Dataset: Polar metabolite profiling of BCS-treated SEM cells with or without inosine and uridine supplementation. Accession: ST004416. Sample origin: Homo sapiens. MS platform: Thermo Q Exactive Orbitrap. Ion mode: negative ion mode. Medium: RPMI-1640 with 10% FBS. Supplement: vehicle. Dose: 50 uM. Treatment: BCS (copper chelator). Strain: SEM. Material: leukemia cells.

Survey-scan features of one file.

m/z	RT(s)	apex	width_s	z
465.069	471	3.8e5	16	-
432.024	471	3.6e5	14	-
377.073	471	2.3e5	16	-
469.100	471	2.3e5	22	-
382.080	471	2.2e5	12	-
229.987	471	2.2e5	14	-
409.079	471	2.0e5	14	-
229.036	471	1.8e5	10	-
381.031	471	1.5e5	12	-
178.993	471	1.5e5	7	-
256.236	471	1.4e5	9	-
274.057	471	1.3e5	9	-
226.939	471	1.2e5	7	-
363.093	471	1.1e5	9	-
173.014	471	1.1e5	5	-
254.951	472	4.2e5	13	-
437.074	472	2.4e5	15	-
505.064	472	1.4e5	14	-
564.951	472	1.0e5	7	-
236.050	472	1.0e5	9	-
419.064	473	4.8e5	14	-
168.044	473	4.4e5	24	-
224.763	473	2.3e5	7	-
212.003	473	2.3e5	16	-
379.032	473	2.2e5	15	-
138.016	473	1.9e5	10	-
380.052	473	1.7e5	10	-
378.073	473	1.5e5	13	-
382.052	473	1.0e5	6	-
407.063	475	4.8e5	18	-
256.949	475	3.8e5	14	-
251.077	475	3.3e5	13	-
157.125	475	2.3e5	14	-
222.765	475	2.3e5	10	-
453.088	475	1.9e5	12	-
384.067	475	1.7e5	12	-
172.027	475	1.5e5	10	-
281.470	475	1.5e5	9	-
118.016	475	1.4e5	7	-
662.103	476	1.3e6	10	1
461.074	476	8.9e5	17	-
383.985	476	5.5e5	13	-
698.081	476	4.1e5	15	-
167.000	476	1.8e5	8	-
305.032	476	1.6e5	12	-
467.085	476	1.5e5	7	-
503.054	476	1.3e5	10	-
854.133	476	8.8e4	8	-
335.062	477	1.0e6	21	-
540.053	477	8.8e5	13	1
445.043	477	4.2e5	9	-
495.079	477	3.3e5	17	-
417.048	477	2.2e5	12	-
700.079	477	1.8e5	6	-
126.021	477	1.7e5	9	-
122.992	477	1.5e5	12	-
98.025	477	1.5e5	12	-
267.061	477	9.0e4	8	-
169.015	478	1.4e6	14	-
151.005	478	6.7e5	10	-
212.076	478	2.7e5	14	-
144.032	478	1.4e5	9	-
178.816	478	1.1e5	9	-
255.233	479	8.9e5	20	-
232.984	479	4.5e5	18	-
283.264	479	4.3e5	12	-
389.033	479	2.4e5	7	-
112.014	479	1.9e5	7	-
96.977	479	1.2e5	10	-
152.036	479	9.3e4	12	-
127.053	480	8.2e5	9	-
346.046	480	5.5e5	10	-
165.021	480	5.3e5	9	-
317.032	480	4.5e5	12	-
460.078	480	3.9e5	13	-
433.043	480	3.3e5	8	-
293.176	480	2.7e5	18	-
448.077	480	2.5e5	9	-
429.048	481	1.6e6	8	1
838.140	481	1.0e6	11	-
607.939	481	8.9e5	9	-
479.085	481	8.1e5	10	-
392.052	481	7.0e5	8	-
390.048	481	4.9e5	8	-
619.098	481	4.3e5	7	-
449.074	483	1.2e6	14	-
408.059	483	9.2e5	22	-
386.066	483	6.3e5	13	-
523.074	483	5.3e5	7	-
363.057	484	1.3e6	14	-
369.057	484	8.4e5	10	-
349.042	484	5.1e5	13	-
105.020	486	9.7e5	14	-
407.012	486	7.9e5	7	-
175.316	487	1.2e6	6	-
271.004	488	1.3e6	16	-
174.982	488	1.1e6	9	-
350.048	488	6.4e5	8	-
234.992	489	9.9e5	15	-
176.137	491	1.4e6	16	-
174.781	491	1.3e6	8	-
390.036	492	1.1e6	23	-
393.013	493	1.6e6	22	-
175.271	493	1.5e6	29	-
128.008	493	8.0e5	5	-
174.734	494	1.2e6	21	-
71.012	494	9.6e5	21	-
311.168	495	1.3e6	17	-
389.013	495	1.3e6	36	-
175.316	495	1.3e6	15	-
174.782	496	1.4e6	13	-
73.029	498	1.3e6	30	-
437.020	499	9.5e5	15	-
152.990	500	1.6e6	26	-
72.993	500	8.2e5	26	-
261.061	501	9.2e5	39	-
117.009	502	1.2e6	28	-
88.012	504	1.5e6	11	-
75.009	504	6.2e5	10	-
361.047	506	1.5e6	39	-
173.924	506	1.5e6	10	-
483.105	507	9.9e5	9	-
84.992	507	8.1e5	21	-
893.224	508	8.0e5	8	-
174.780	509	1.2e6	9	-
131.047	509	1.1e6	9	-
358.091	509	1.1e6	10	-
175.075	509	9.4e5	16	-
397.964	509	5.3e5	28	-
152.061	511	9.4e5	10	-
247.046	512	1.6e6	17	-
391.088	512	8.1e5	18	-
154.016	512	7.9e5	112	-
390.081	514	1.1e6	7	-
505.065	514	9.1e5	10	-
185.987	514	8.6e5	10	-
501.216	514	6.3e5	21	-
145.063	514	4.4e5	23	-
130.016	514	4.1e5	26	-
507.080	515	7.0e5	18	-
409.099	516	1.5e6	18	-
407.063	516	1.0e6	9	-
619.098	516	5.5e5	22	-
249.025	516	5.2e5	11	-
462.078	516	3.5e5	25	-
175.001	517	1.3e6	10	-
573.031	517	1.0e6	11	-
244.059	517	8.9e5	25	-
104.036	517	7.2e5	13	-
293.051	517	5.3e5	16	-
168.044	517	5.1e5	13	-
74.025	517	4.3e5	8	-
365.036	517	4.2e5	22	-
73.029	517	3.4e5	6	-
182.059	518	1.3e6	28	-
214.049	518	9.1e5	9	-
287.041	518	6.4e5	9	-
396.998	518	6.1e5	10	-
334.076	518	5.5e5	8	-
199.991	518	4.9e5	9	-
332.075	518	3.5e5	13	-
362.993	518	2.5e5	33	-
395.053	518	2.4e5	31	-
346.046	519	5.9e5	21	-
197.008	519	5.9e5	25	-
243.015	519	3.6e5	10	-
390.048	519	3.4e5	18	-
125.026	519	2.3e5	30	-
251.024	520	9.1e5	10	-
309.019	520	7.7e5	9	-
259.046	520	3.7e5	13	-
167.990	520	3.2e5	20	-
151.995	520	2.8e5	15	-
437.020	520	2.2e5	16	-
124.000	522	9.2e5	29	-
523.074	522	7.3e5	18	-
453.088	522	6.9e5	23	-
525.036	522	6.0e5	16	-
686.125	522	4.6e5	13	-
488.072	522	3.6e5	17	-
349.058	522	3.4e5	20	-
515.231	522	3.0e5	16	-
317.032	522	2.8e5	15	-
321.083	522	2.1e5	18	-
460.078	523	5.4e5	25	-
175.053	523	4.0e5	17	-
139.005	523	3.8e5	29	-
156.003	523	3.2e5	17	-
116.984	523	2.7e5	21	-
350.049	523	2.4e5	14	-
487.200	524	4.4e5	25	-
502.219	524	1.5e5	16	-
84.009	524	1.3e5	20	-
175.090	525	1.4e6	8	-
155.994	525	1.3e6	21	-
675.072	525	8.7e5	13	1
311.169	525	7.4e5	33	-
490.072	525	3.0e5	13	-
137.026	525	2.2e5	18	-
465.069	525	2.0e5	18	-
